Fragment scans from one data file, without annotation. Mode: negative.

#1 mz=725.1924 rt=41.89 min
{227.022 / 3; 255.012 / 10; 257.109 / 9; 281.193 / 4; 283.265 / 4; 284.074 / 45; 285.180 / 59; 286.194 / 7; 309.166 / 11; 326.270 / 3; 327.241 / 25; 328.278 / 5; 339.188 / 6; 357.286 / 4; 393.367 / 4; 431.179 / 3; 459.193 / 8; 575.352 / 100; 576.439 / 22; 579.312 / 5; 593.338 / 99; 594.307 / 28}

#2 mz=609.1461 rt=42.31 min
{179.015 / 3; 255.188 / 3; 271.185 / 5; 273.205 / 1; 300.075 / 28; 301.127 / 100; 302.175 / 14; 343.117 / 7; 591.277 / 2}

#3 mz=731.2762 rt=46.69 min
{221.110 / 7; 233.042 / 2; 245.120 / 3; 263.209 / 3; 323.117 / 11; 383.304 / 6; 407.230 / 2; 485.250 / 11; 486.310 / 1; 507.315 / 2; 525.302 / 18; 526.428 / 3; 551.330 / 1; 569.440 / 2; 635.629 / 2; 687.414 / 100; 688.512 / 26}

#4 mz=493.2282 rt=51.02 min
{447.304 / 100; 448.387 / 19}

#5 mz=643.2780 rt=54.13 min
{402.461 / 1; 444.371 / 2; 488.443 / 4; 520.346 / 16; 525.367 / 1; 567.429 / 16; 599.120 / 1; 611.417 / 100}

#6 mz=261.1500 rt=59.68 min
{243.148 / 100; 245.252 / 3}

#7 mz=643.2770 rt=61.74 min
{488.420 / 2; 520.397 / 21; 567.446 / 17; 611.369 / 100; 625.374 / 3}

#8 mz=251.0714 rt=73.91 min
{148.969 / 11; 160.974 / 5; 165.138 / 4; 174.015 / 4; 179.136 / 20; 180.038 / 6; 181.032 / 24; 193.113 / 6; 205.143 / 12; 206.213 / 16; 207.094 / 100; 208.125 / 69; 209.175 / 19; 214.137 / 4; 215.028 / 11; 222.222 / 52; 223.133 / 93; 233.166 / 64; 236.250 / 7}

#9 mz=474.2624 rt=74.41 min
{214.165 / 2; 277.302 / 100; 278.305 / 23}

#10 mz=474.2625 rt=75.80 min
{196.077 / 3; 214.100 / 2; 277.316 / 100; 278.315 / 23}

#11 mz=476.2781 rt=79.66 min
{214.112 / 1; 279.302 / 100}

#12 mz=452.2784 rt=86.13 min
{196.129 / 2; 214.117 / 1; 255.317 / 100}

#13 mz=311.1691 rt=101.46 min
{169.913 / 5; 183.012 / 100; 184.022 / 19; 196.974 / 15; 198.070 / 13; 212.108 / 4; 226.275 / 5; 239.273 / 5; 240.137 / 1; 247.306 / 9; 254.211 / 1; 291.162 / 1; 293.249 / 18}

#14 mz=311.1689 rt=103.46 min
{170.014 / 4; 183.005 / 100; 184.021 / 16; 196.972 / 4; 198.109 / 5; 212.215 / 1; 225.154 / 1; 226.218 / 4; 239.223 / 6; 249.292 / 2; 267.169 / 6; 292.215 / 1; 293.287 / 10}

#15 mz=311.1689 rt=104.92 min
{169.999 / 3; 183.006 / 100; 184.082 / 14; 197.061 / 5; 198.161 / 4; 211.244 / 2; 212.178 / 3; 225.168 / 2; 226.180 / 2; 227.119 / 1; 239.245 / 6; 240.135 / 2; 247.303 / 6; 248.293 / 2; 249.201 / 2; 253.957 / 1; 293.216 / 5}

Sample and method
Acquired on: LTQ-FT
